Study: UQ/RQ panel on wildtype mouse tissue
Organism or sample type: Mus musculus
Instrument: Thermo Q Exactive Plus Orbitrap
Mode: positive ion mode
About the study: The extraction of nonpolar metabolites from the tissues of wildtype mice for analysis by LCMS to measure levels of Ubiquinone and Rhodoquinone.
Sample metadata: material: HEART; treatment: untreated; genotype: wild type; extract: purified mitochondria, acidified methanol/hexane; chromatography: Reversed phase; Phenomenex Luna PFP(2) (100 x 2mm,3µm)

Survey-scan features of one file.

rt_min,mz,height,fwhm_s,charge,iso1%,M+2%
9.70,679.470,2.0e4,1,-,-,-
9.70,636.394,1.7e4,1,-,-,-
9.70,942.624,1.6e4,1,-,-,-
9.70,815.523,3.6e4,2,-,-,-
9.70,780.556,2.8e4,3,1,56,-
9.70,889.513,2.3e4,2,-,-,-
9.71,738.509,7.4e4,7,-,-,-
9.71,776.548,5.5e4,6,1,63,-
9.71,845.447,4.8e4,6,-,-,-
9.71,821.442,4.7e4,5,-,-,-
9.71,785.599,3.6e4,1,-,-,-
9.71,861.496,2.6e4,1,-,-,-
9.71,730.572,1.8e4,1,-,-,-
9.71,871.704,1.7e4,2,-,-,-
9.71,750.538,7.6e4,5,1,57,-
9.71,927.762,5.0e4,1,-,-,-
9.71,746.563,2.6e4,3,-,-,-
9.71,844.434,2.5e4,1,-,-,-
9.71,898.601,1.9e4,2,-,-,-
9.71,726.536,1.8e4,3,-,-,-
9.71,812.642,6.0e4,2,1,46,-
9.71,816.665,5.9e4,3,-,-,-
9.71,612.717,3.1e4,2,-,-,-
9.71,686.400,3.0e4,2,-,-,-
9.71,822.434,2.9e4,1,-,-,-
9.71,954.788,2.4e4,2,-,-,-
9.71,610.722,2.3e4,1,-,-,-
9.71,863.483,2.0e4,1,-,-,-
9.71,862.479,2.0e4,1,-,-,-
9.71,886.749,1.9e4,1,1,68,-
9.71,929.784,1.9e4,2,-,-,-
9.71,919.534,1.8e4,1,-,-,-
9.71,757.465,1.7e4,4,-,-,-
9.71,621.752,4.3e4,2,-,-,-
9.71,625.730,2.8e4,1,-,-,-
9.71,952.790,2.6e4,2,-,-,-
9.71,795.585,2.6e4,2,-,-,-
9.71,676.686,2.3e4,2,-,-,-
9.71,891.521,2.1e4,2,1,69,-
9.71,841.560,2.1e4,1,-,-,-
9.71,647.513,2.1e4,1,-,-,-
9.71,801.628,1.9e4,1,-,-,-
9.71,852.646,1.8e4,1,-,-,-
9.71,902.551,1.6e4,2,-,-,-
9.72,818.601,3.3e4,1,1,69,-
9.72,613.719,3.0e4,2,-,-,-
9.72,679.699,3.0e4,2,-,-,-
9.72,647.681,2.7e4,2,-,-,-
9.72,680.690,2.6e4,2,-,-,-
9.72,678.687,2.4e4,2,-,-,-
9.72,800.622,2.1e4,2,-,-,-
9.72,614.717,2.1e4,2,-,-,-
9.72,606.795,1.8e4,1,-,-,-
9.72,657.986,1.8e4,2,1,50,-
9.72,843.673,1.7e4,5,-,-,-
9.72,632.774,5.7e4,1,1,43,-
9.72,623.741,4.3e4,2,-,-,-
9.72,648.678,3.7e4,2,1,64,-
9.72,814.656,3.3e4,3,-,-,-
9.72,690.735,3.0e4,1,-,-,-
9.72,937.539,2.6e4,2,1,76,-
9.72,658.696,2.6e4,2,-,-,-
9.72,624.735,2.5e4,2,-,-,-
9.72,626.738,2.4e4,1,-,-,-
9.72,635.770,2.0e4,1,-,-,-
9.72,904.564,1.9e4,1,-,-,-
9.72,630.784,1.8e4,1,-,-,-
9.72,657.694,1.7e4,2,-,-,-
9.72,888.533,1.7e4,1,-,-,-
9.72,607.788,1.7e4,2,-,-,-
9.72,617.690,1.6e4,2,1,60,66
9.72,632.778,5.5e4,2,1,45,-
9.72,622.746,4.6e4,2,-,-,-
9.72,611.718,2.9e4,3,-,-,-
9.72,861.500,2.7e4,1,-,-,-
9.72,691.735,2.7e4,1,-,-,-
9.72,821.600,2.4e4,3,-,-,-
9.72,681.694,2.3e4,2,-,-,-
9.72,619.315,2.1e4,2,-,-,-
9.72,696.656,2.0e4,1,-,-,-
9.72,682.705,1.8e4,1,-,-,-
9.72,692.721,1.8e4,1,-,-,-
9.72,890.507,1.6e4,2,-,-,-
9.72,631.780,4.3e4,2,-,-,-
9.72,689.733,2.7e4,2,-,-,-
9.72,842.687,2.6e4,2,-,-,-
9.72,630.790,2.4e4,1,-,-,-
9.72,688.732,2.1e4,2,-,-,-
9.72,636.766,2.1e4,2,-,-,-
9.72,717.678,1.8e4,1,-,-,-
9.72,604.780,1.8e4,2,-,-,-
9.72,779.586,1.6e4,1,-,-,-
9.73,666.666,2.1e4,2,-,-,-
9.73,912.590,2.0e4,2,-,-,-
9.73,661.721,1.8e4,1,-,-,-
9.73,732.417,2.5e4,4,1,44,-
9.73,939.528,2.1e4,1,-,-,-
9.73,833.601,1.8e4,3,-,-,-
9.73,849.486,1.8e4,1,-,-,-
9.73,949.566,6.5e4,4,1,61,-
9.73,844.697,3.1e4,3,-,-,-
9.73,813.661,2.6e4,1,-,-,-
9.73,828.666,2.6e4,1,-,-,-
9.73,782.434,2.0e4,4,-,-,-
9.73,952.563,1.6e4,1,-,-,-
9.73,730.417,1.6e4,4,-,-,-
9.73,911.536,1.7e4,2,-,-,-
9.74,963.561,4.5e4,4,-,-,-
9.74,937.535,2.6e4,3,-,-,-
9.74,751.530,2.2e4,1,-,-,-
9.74,774.570,2.2e4,5,-,-,-
9.74,815.534,3.1e4,1,-,-,-
9.74,929.765,2.3e4,1,-,-,-
9.74,919.496,2.0e4,2,-,-,-
9.74,952.554,1.7e4,2,-,-,-
9.74,830.674,1.6e4,2,-,-,-
9.74,822.437,3.4e4,4,1,36,-
9.74,831.571,1.9e4,2,-,-,-
9.75,964.562,3.5e4,5,1,62,44
9.75,851.477,1.8e4,9,1,77,-
9.75,848.473,4.4e4,6,-,-,-
9.75,811.600,3.5e4,1,-,-,-
9.75,835.613,7.2e4,10,-,-,-
9.75,820.442,3.7e4,4,-,-,-
9.75,842.663,2.3e4,2,1,48,-
9.75,647.502,2.3e4,5,1,30,-
9.75,953.777,2.0e4,7,-,-,-
9.75,730.569,1.7e4,5,-,-,-
9.75,757.446,1.7e4,6,-,-,-
9.75,859.436,1.6e4,1,-,-,-
9.75,776.539,4.3e4,5,1,66,-
9.75,886.764,3.3e4,3,-,-,-
9.75,751.540,2.5e4,5,-,-,-
9.75,883.433,2.3e4,1,-,-,-
9.75,745.554,2.0e4,2,-,-,-
9.75,871.693,1.8e4,3,-,-,-
9.75,908.488,1.7e4,1,-,-,-
9.75,870.445,1.6e4,1,-,-,-
9.76,768.555,6.6e4,9,1,50,-
9.76,847.473,5.6e4,4,-,-,-
9.76,846.463,5.0e4,6,-,-,-
9.76,893.463,4.6e4,4,1,86,-
9.76,752.544,3.1e4,5,-,-,-
9.76,796.572,2.8e4,5,-,-,-
9.76,814.673,2.6e4,5,-,-,-
9.76,778.558,2.6e4,2,-,-,-
9.76,962.562,2.5e4,4,-,-,-
9.76,936.533,2.5e4,4,-,-,-
9.76,652.542,2.3e4,1,-,-,-
9.76,938.544,2.1e4,2,-,-,-
9.76,879.485,1.9e4,3,-,-,-
9.76,785.587,5.4e4,8,-,-,-
9.76,735.572,4.4e4,9,1,31,-
9.76,844.668,3.8e4,2,1,46,-
9.76,874.748,3.6e4,3,-,-,-
9.76,746.570,3.4e4,6,-,-,-
9.76,854.493,3.0e4,1,-,-,-
9.76,795.566,2.6e4,3,-,-,-
9.76,954.788,2.5e4,5,1,53,-
9.76,885.472,2.2e4,2,-,-,-
9.76,901.488,1.7e4,1,-,-,-
9.76,725.524,5.7e4,9,-,-,-
9.76,920.494,2.5e4,5,-,-,-
9.76,718.531,2.5e4,3,-,-,-
9.76,914.762,2.3e4,5,-,-,-
9.76,875.494,2.0e4,1,-,-,-
9.76,978.787,1.8e4,7,-,-,-
9.76,903.524,1.8e4,2,-,-,-
9.76,644.497,1.7e4,4,-,-,-
9.76,861.491,1.7e4,1,-,-,-
9.76,887.755,1.7e4,4,-,-,-
9.76,744.554,4.6e4,6,-,-,-
9.76,846.626,3.8e4,2,1,58,39
9.76,870.715,2.4e4,3,-,-,-
9.76,714.513,2.3e4,5,1,57,-
9.76,922.503,2.2e4,3,1,73,-
9.77,820.590,3.3e4,7,1,48,-
9.77,830.554,3.2e4,7,-,-,-
9.77,770.567,3.1e4,8,-,-,-
9.77,872.624,2.7e4,6,-,-,-
9.77,892.469,2.6e4,6,-,-,-
9.77,675.494,2.5e4,5,-,-,-
9.77,897.488,2.4e4,4,-,-,-
9.77,896.476,2.3e4,6,1,84,-
9.77,633.584,1.9e4,3,1,44,-
9.77,878.492,1.8e4,2,-,-,-
9.77,702.536,1.7e4,9,-,-,-
9.77,859.427,1.6e4,2,-,-,-
9.77,891.641,7.3e4,13,-,-,-
9.77,651.534,7.2e4,8,1,50,-
9.77,816.701,7.2e4,2,-,-,-
9.77,928.773,5.3e4,7,1,49,-
9.77,739.514,3.2e4,7,-,-,-
9.77,874.717,3.1e4,5,-,-,-
9.77,817.688,2.9e4,4,-,-,-
9.77,828.675,2.4e4,4,1,57,-
9.77,722.503,2.3e4,2,-,-,-
9.77,849.472,2.2e4,6,-,-,-
9.77,874.483,2.2e4,3,1,83,-
9.77,899.486,2.1e4,5,-,-,-
9.77,934.528,1.9e4,4,1,87,-
9.77,912.587,1.7e4,1,-,-,-
9.77,815.552,4.8e4,7,-,-,-
9.77,928.579,3.7e4,5,1,68,51
9.77,869.452,2.2e4,3,-,-,-
9.77,884.753,2.0e4,4,-,-,-
9.77,663.338,1.8e4,3,-,-,-
9.77,802.664,1.6e4,2,-,-,-
9.77,801.661,1.6e4,2,-,-,-
9.77,675.500,2.5e4,2,1,50,-
9.77,745.560,2.0e4,4,-,-,-
9.77,697.479,1.7e4,2,-,-,-
9.78,892.645,4.5e4,13,1,48,26
9.78,925.513,5.7e4,6,1,56,-
9.78,813.675,3.8e4,4,-,-,-
9.78,811.564,1.9e4,1,-,-,-
9.78,898.487,1.7e4,8,-,-,-
9.78,726.521,2.3e4,7,-,-,-
9.78,845.626,1.7e4,9,-,-,-
9.78,982.494,1.7e4,2,-,-,-
9.78,873.642,1.6e4,5,-,-,-
9.78,912.576,1.6e4,1,-,-,-
9.79,792.670,2.8e4,14,1,69,-
9.79,841.577,7.4e4,15,-,-,-
9.79,828.523,2.1e4,3,-,-,-
9.79,868.612,2.0e4,6,-,-,-
9.79,902.565,1.6e4,13,-,-,-
9.79,655.565,3.3e4,15,1,42,-
9.79,826.682,2.6e4,10,-,-,-
9.79,850.466,2.3e4,7,-,-,-
9.79,631.551,2.1e4,2,-,-,-
9.79,876.496,2.0e4,5,-,-,-
9.79,874.489,1.7e4,5,-,-,-
9.80,863.567,2.9e4,19,-,-,-
9.80,607.557,2.1e4,11,-,-,-
9.80,723.504,1.8e4,8,-,-,-
9.80,619.190,1.7e4,2,1,45,-
9.80,886.539,1.7e4,3,-,-,-
9.80,880.609,1.6e4,2,-,-,-
9.80,952.763,1.6e4,3,-,-,-
9.80,926.514,2.8e4,1,-,-,-
9.80,872.638,2.4e4,2,-,-,-
9.80,864.593,2.1e4,3,-,-,-
9.80,875.496,1.6e4,4,-,-,-
9.80,844.622,2.7e4,14,-,-,-
9.80,865.592,2.6e4,16,-,-,-
9.80,616.187,2.4e4,3,1,38,-
9.80,885.548,2.2e4,1,-,-,-
9.80,883.434,1.7e4,1,-,-,-
9.80,778.566,1.7e4,5,-,-,-
9.80,890.463,2.2e4,8,-,-,-
9.80,626.522,2.1e4,8,-,-,-
9.80,828.537,1.7e4,2,-,-,-
9.80,827.681,1.7e4,5,-,-,-
9.81,880.630,2.1e4,1,-,-,-
9.81,982.483,1.8e4,4,-,-,-
9.81,803.441,1.7e4,1,-,-,-
9.81,810.688,3.5e4,12,-,-,-
9.81,874.745,2.3e4,1,-,-,-
9.81,631.551,2.2e4,11,-,-,-
9.81,850.478,2.0e4,1,-,-,-
9.82,891.466,2.0e4,8,-,-,-
9.82,866.443,1.7e4,4,-,-,-
9.82,811.679,2.9e4,13,-,-,-
9.82,866.604,1.9e4,3,-,-,-
9.82,886.557,1.8e4,1,-,-,-
9.82,857.405,3.2e4,10,-,-,-
9.82,917.482,1.9e4,9,-,-,-
9.83,919.498,2.2e4,8,-,-,-
9.83,926.512,2.2e4,7,1,68,-
9.83,842.583,2.1e4,2,-,-,-
9.83,803.453,2.1e4,3,-,-,-
9.83,880.625,2.0e4,1,-,-,-
9.83,826.688,1.9e4,1,-,-,-
9.83,828.520,1.9e4,2,-,-,-
9.83,601.522,2.2e4,12,-,-,-
9.83,856.401,3.4e4,8,-,-,-
9.83,842.436,1.8e4,1,-,-,-
9.83,675.498,1.9e4,5,-,-,-
9.84,977.465,2.3e4,8,-,-,-
9.84,912.581,1.7e4,5,-,-,-
9.84,854.409,6.6e4,10,-,-,-
9.84,902.736,2.3e4,3,-,-,-
9.84,864.589,1.7e4,10,-,-,-
9.84,882.443,2.0e4,8,-,-,-
9.84,714.506,1.7e4,10,-,-,-
9.85,855.413,3.6e4,9,-,-,-
9.85,844.469,4.4e4,13,-,-,-
9.86,859.533,1.8e4,2,-,-,-
9.86,813.537,7.3e4,5,-,-,-
9.86,752.541,1.6e4,3,-,-,-
9.86,939.486,1.9e4,9,-,-,-
9.86,880.435,2.8e4,10,-,-,-
9.87,866.452,2.0e4,9,-,-,-
9.87,881.437,1.7e4,2,-,-,-
9.88,763.601,2.5e4,2,-,-,-
9.88,944.534,3.8e4,1,-,-,-
9.88,842.580,1.8e4,11,-,-,-
9.89,872.635,2.1e4,3,-,-,-
9.89,902.750,1.9e4,6,-,-,-
9.91,912.578,2.0e4,4,-,-,-
9.93,872.629,2.1e4,7,-,-,-
9.93,816.713,4.7e4,2,-,-,-
9.93,864.444,1.9e4,2,-,-,-
9.93,817.684,1.7e4,8,-,-,-
9.94,882.611,1.7e4,9,-,-,-
9.94,809.585,2.4e4,3,-,-,-
9.94,864.599,1.7e4,2,-,-,-
9.95,818.442,1.9e4,12,-,-,-
9.95,864.427,1.6e4,2,-,-,-
9.96,763.620,2.9e4,4,-,-,-
9.96,708.495,1.6e4,7,1,49,-
9.96,928.771,2.1e4,2,-,-,-
9.97,880.612,2.6e4,8,-,-,-
9.97,810.580,2.6e4,2,-,-,-
9.97,820.591,2.0e4,9,-,-,-
9.97,880.429,1.8e4,1,-,-,-
9.97,748.510,1.8e4,1,-,-,-
9.98,816.685,4.5e4,9,-,-,-
9.98,882.626,1.9e4,3,-,-,-
9.98,928.755,1.8e4,2,-,-,-
9.99,748.520,1.7e4,5,-,-,-
9.99,882.606,1.8e4,1,-,-,-
9.99,839.546,2.1e4,5,-,-,-
9.99,808.610,5.5e4,1,-,-,-
9.99,810.525,2.6e4,1,1,63,-
10.00,848.652,1.7e4,7,-,-,-
10.00,832.656,2.5e4,2,-,-,-
10.00,837.681,1.9e4,5,-,-,-
10.00,866.436,1.8e4,1,-,-,-
10.01,886.548,2.1e4,3,-,-,-
10.01,860.526,1.8e4,3,-,-,-
10.01,810.618,2.7e4,1,-,-,-
10.01,856.489,2.3e4,1,-,-,-
10.02,834.511,7.6e4,2,1,47,-
10.02,780.552,4.7e4,5,-,-,-
10.02,828.544,4.4e4,4,-,-,-
10.02,859.534,4.0e4,6,-,-,-
10.02,832.680,3.1e4,2,1,55,-
10.02,881.490,2.4e4,2,-,-,-
10.02,697.479,2.1e4,6,1,52,-
10.02,866.447,1.9e4,2,-,-,-
10.02,763.602,1.8e4,2,-,-,-
10.02,885.553,4.3e4,6,-,-,-
10.02,912.579,2.9e4,6,-,-,-
10.02,862.552,2.8e4,5,-,-,-
10.02,934.597,2.5e4,2,-,-,-
10.02,756.555,1.7e4,5,1,33,-
10.02,858.519,4.8e4,5,-,-,-
10.02,876.453,2.1e4,2,-,-,-
10.02,725.525,1.8e4,1,1,38,-
10.02,861.537,1.7e4,5,-,-,-
10.02,857.509,1.7e4,1,-,-,-
10.02,884.540,1.6e4,3,-,-,-
10.02,771.508,2.7e4,5,-,-,-
10.02,944.454,1.8e4,1,-,-,-
10.02,913.597,1.6e4,4,1,66,-
10.03,808.598,3.8e4,1,-,-,-
10.03,781.555,2.2e4,5,-,-,-
10.03,829.550,2.2e4,3,-,-,-
10.03,832.509,1.7e4,2,-,-,-
10.03,903.498,1.6e4,2,-,-,-
10.03,933.538,3.5e4,4,-,-,-
10.03,860.520,1.7e4,1,-,-,-
10.03,810.511,3.3e4,3,-,-,-
10.04,808.616,4.9e4,1,-,-,-
10.04,809.485,2.7e4,1,-,-,-
10.04,922.723,1.8e4,5,-,-,-
10.04,619.310,1.8e4,2,-,-,-
10.05,809.612,2.6e4,1,-,-,-
10.06,834.240,1.7e4,12,-,-,-
10.06,925.518,5.2e4,4,-,-,-
10.06,802.475,4.6e4,3,1,52,-
10.06,927.526,1.8e4,4,-,-,-
10.06,828.518,4.2e4,4,1,51,-
10.07,926.536,2.5e4,3,-,-,-
10.07,880.607,3.3e4,3,1,42,-
10.07,809.597,2.3e4,2,-,-,-
10.08,907.623,3.3e4,33,-,-,-
10.08,787.501,5.0e4,6,-,-,-
10.09,908.630,1.7e4,5,-,-,-
10.09,892.651,2.8e4,20,-,-,-
10.09,810.578,2.5e4,3,-,-,-
10.10,844.619,1.8e4,2,-,-,-
10.11,856.518,2.1e4,3,-,-,-
10.11,746.574,1.8e4,6,-,-,-
10.11,881.617,1.7e4,3,-,-,-
10.11,631.555,1.9e4,3,1,33,-
10.11,880.605,3.4e4,27,-,-,-
10.11,811.681,2.1e4,15,-,-,-
10.11,814.675,1.6e4,3,-,-,-
10.12,816.713,5.0e4,4,-,-,-
10.12,748.517,1.7e4,4,-,-,-
10.13,816.686,4.4e4,2,-,-,-
10.13,834.254,1.6e4,4,-,-,-
10.13,763.619,3.1e4,7,-,-,-
10.13,872.626,2.2e4,5,-,-,-
10.14,858.510,1.7e4,2,-,-,-
10.15,816.713,4.8e4,2,-,-,-
10.15,848.473,1.8e4,14,-,-,-
